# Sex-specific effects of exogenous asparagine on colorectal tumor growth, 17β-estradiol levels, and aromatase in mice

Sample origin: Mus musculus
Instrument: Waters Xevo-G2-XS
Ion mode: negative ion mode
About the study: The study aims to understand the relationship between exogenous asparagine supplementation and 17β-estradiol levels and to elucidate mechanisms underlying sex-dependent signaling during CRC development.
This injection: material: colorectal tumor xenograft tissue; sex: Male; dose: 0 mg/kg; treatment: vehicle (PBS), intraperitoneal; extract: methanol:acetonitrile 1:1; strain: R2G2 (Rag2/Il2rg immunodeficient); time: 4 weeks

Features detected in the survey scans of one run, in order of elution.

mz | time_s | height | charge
336.896 | 597 | 2.4e3 | -
696.646 | 597 | 1.9e3 | 1
274.880 | 598 | 1.7e3 | 1
711.664 | 599 | 9.5e2 | -
255.232 | 600 | 1.4e3 | -
232.923 | 600 | 1.4e3 | -
148.111 | 605 | 9.4e2 | -
255.229 | 607 | 1.9e3 | -
281.247 | 608 | 1.7e3 | -
279.232 | 610 | 9.0e2 | -
258.919 | 610 | 2.2e3 | -
723.475 | 610 | 1.3e3 | -
945.773 | 610 | 1.1e3 | -
875.686 | 610 | 1.1e3 | -
728.000 | 610 | 1.1e3 | -
283.260 | 611 | 9.9e2 | -
943.752 | 611 | 9.5e2 | 1
727.001 | 612 | 3.4e3 | -
875.681 | 612 | 1.1e3 | -
810.678 | 612 | 9.6e2 | -
728.551 | 612 | 1.2e3 | -
648.628 | 613 | 3.0e3 | -
739.501 | 613 | 1.2e3 | 2
279.229 | 613 | 9.4e2 | -
651.647 | 613 | 1.0e3 | -
710.467 | 613 | 9.5e2 | 2
778.558 | 613 | 8.9e2 | 1
699.474 | 614 | 2.4e3 | -
740.514 | 614 | 1.1e3 | -
698.467 | 614 | 1.7e3 | 2
700.983 | 614 | 1.6e3 | -
728.007 | 614 | 1.4e3 | -
622.611 | 614 | 9.2e2 | -
739.000 | 615 | 1.9e3 | -
727.502 | 616 | 2.8e3 | -
701.490 | 616 | 2.8e3 | 1
699.976 | 616 | 1.6e3 | -
255.232 | 616 | 1.4e3 | 1
728.549 | 616 | 9.6e2 | -
715.502 | 616 | 1.1e3 | -
716.520 | 616 | 9.4e2 | -
723.483 | 616 | 1.0e3 | -
750.539 | 617 | 9.6e2 | -
700.482 | 617 | 2.3e3 | -
742.533 | 617 | 2.2e3 | -
297.148 | 617 | 1.3e3 | -
701.992 | 618 | 2.2e3 | -
744.552 | 618 | 1.8e3 | -
255.229 | 618 | 1.4e3 | -
536.502 | 618 | 1.3e3 | -
728.553 | 619 | 1.2e3 | 1
281.247 | 619 | 1.5e3 | -
756.585 | 620 | 9.1e2 | -
810.675 | 620 | 1.5e3 | 1
255.232 | 620 | 1.3e3 | -
716.517 | 622 | 9.4e2 | -
766.535 | 622 | 9.3e2 | -
698.464 | 622 | 9.8e2 | -
804.576 | 622 | 9.0e2 | -
124.006 | 626 | 2.6e3 | -
281.247 | 630 | 1.6e3 | -
728.508 | 631 | 8.9e2 | -
739.505 | 631 | 1.3e3 | 2
255.232 | 631 | 1.6e3 | -
283.263 | 631 | 1.2e3 | -
723.481 | 631 | 1.2e3 | -
738.498 | 632 | 1.8e3 | -
281.244 | 632 | 1.7e3 | -
714.997 | 632 | 1.6e3 | 1
650.640 | 632 | 1.2e3 | -
740.521 | 632 | 9.4e2 | -
255.229 | 632 | 1.6e3 | 1
700.480 | 633 | 2.4e3 | -
728.005 | 633 | 1.5e3 | -
702.494 | 634 | 1.1e3 | -
698.465 | 634 | 1.3e3 | -
723.975 | 636 | 1.1e3 | -
700.482 | 636 | 2.2e3 | -
283.263 | 636 | 1.3e3 | -
698.968 | 637 | 1.1e3 | -
283.260 | 637 | 1.3e3 | -
728.512 | 638 | 9.6e2 | -
283.263 | 638 | 1.2e3 | -
114.932 | 640 | 1.1e3 | -
740.513 | 640 | 1.0e3 | -
702.499 | 640 | 1.2e3 | -
698.471 | 641 | 1.2e3 | -
99.924 | 641 | 2.8e3 | -
117.927 | 641 | 2.1e3 | -
194.904 | 642 | 2.2e3 | -
161.911 | 642 | 9.4e2 | -
279.232 | 642 | 9.8e2 | -
283.263 | 643 | 1.3e3 | -
810.677 | 643 | 1.5e3 | 1
723.982 | 643 | 1.0e3 | -
279.229 | 645 | 8.9e2 | -
856.681 | 646 | 1.1e3 | -
648.620 | 646 | 1.0e3 | -
742.541 | 647 | 1.3e3 | -
279.232 | 648 | 9.1e2 | -
255.229 | 649 | 1.8e3 | -
738.993 | 649 | 9.2e2 | -
873.676 | 649 | 1.0e3 | 1
744.550 | 650 | 1.2e3 | -
810.675 | 650 | 1.6e3 | -
279.229 | 650 | 1.1e3 | -
265.147 | 652 | 4.9e3 | -
281.247 | 653 | 2.0e3 | -
739.503 | 654 | 1.4e3 | -
873.673 | 655 | 9.7e2 | -
738.506 | 655 | 1.5e3 | -
326.185 | 657 | 9.8e2 | -
265.143 | 658 | 4.8e3 | -
279.229 | 658 | 9.1e2 | -
281.244 | 660 | 2.8e3 | -
738.999 | 660 | 1.2e3 | -
699.474 | 661 | 1.9e3 | -
740.520 | 661 | 1.0e3 | -
279.232 | 661 | 1.2e3 | -
702.492 | 662 | 1.1e3 | -
265.143 | 662 | 5.3e3 | -
279.229 | 662 | 1.0e3 | -
255.232 | 663 | 2.1e3 | -
728.004 | 663 | 1.3e3 | 1
723.481 | 665 | 1.2e3 | -
279.229 | 666 | 1.0e3 | -
728.511 | 666 | 9.0e2 | -
727.502 | 667 | 2.4e3 | -
744.553 | 667 | 1.4e3 | -
281.244 | 668 | 2.6e3 | -
293.177 | 669 | 2.3e3 | 1
702.495 | 669 | 1.2e3 | -
742.533 | 670 | 1.6e3 | 1
738.997 | 670 | 1.1e3 | -
326.183 | 670 | 9.9e2 | -
699.474 | 670 | 1.9e3 | -
723.982 | 672 | 9.7e2 | -
283.263 | 673 | 1.8e3 | -
728.007 | 673 | 1.3e3 | -
810.678 | 673 | 9.0e2 | -
750.538 | 673 | 9.9e2 | 1
281.247 | 673 | 2.8e3 | 1
305.817 | 675 | 1.3e3 | -
441.249 | 677 | 9.7e2 | -
265.143 | 678 | 5.3e3 | 1
702.494 | 678 | 1.1e3 | -
337.202 | 679 | 1.1e3 | 1
353.197 | 679 | 2.5e3 | -
265.147 | 680 | 5.7e3 | -
231.940 | 681 | 9.0e2 | -
279.229 | 681 | 1.2e3 | -
826.666 | 682 | 9.0e2 | -
281.247 | 683 | 3.1e3 | -
742.535 | 683 | 1.8e3 | -
698.465 | 685 | 1.3e3 | -
702.497 | 686 | 9.8e2 | -
279.232 | 686 | 1.2e3 | -
283.263 | 687 | 2.1e3 | -
265.143 | 687 | 5.5e3 | -
738.505 | 687 | 1.1e3 | -
265.147 | 688 | 5.6e3 | -
728.001 | 690 | 1.2e3 | -
281.247 | 690 | 3.2e3 | -
255.232 | 690 | 3.0e3 | -
231.940 | 691 | 9.3e2 | -
283.263 | 691 | 2.0e3 | -
826.670 | 692 | 9.0e2 | -
702.494 | 693 | 9.8e2 | -
279.232 | 694 | 1.4e3 | -
722.507 | 694 | 9.3e2 | -
743.537 | 695 | 1.1e3 | -
698.474 | 695 | 8.9e2 | -
728.001 | 696 | 1.1e3 | -
700.977 | 697 | 1.0e3 | -
700.483 | 700 | 1.9e3 | -
231.940 | 701 | 1.1e3 | -
728.009 | 702 | 1.1e3 | -
739.002 | 703 | 9.6e2 | -
265.147 | 703 | 5.8e3 | 1
738.500 | 704 | 1.1e3 | -
698.460 | 705 | 9.0e2 | -
700.484 | 705 | 1.4e3 | -
266.148 | 705 | 9.9e2 | -
281.244 | 709 | 3.3e3 | -
283.263 | 710 | 2.0e3 | 1
728.000 | 710 | 1.2e3 | -
282.251 | 710 | 9.4e2 | -
750.542 | 710 | 1.2e3 | -
231.943 | 711 | 1.2e3 | -
231.943 | 714 | 1.3e3 | -
279.232 | 716 | 1.8e3 | -
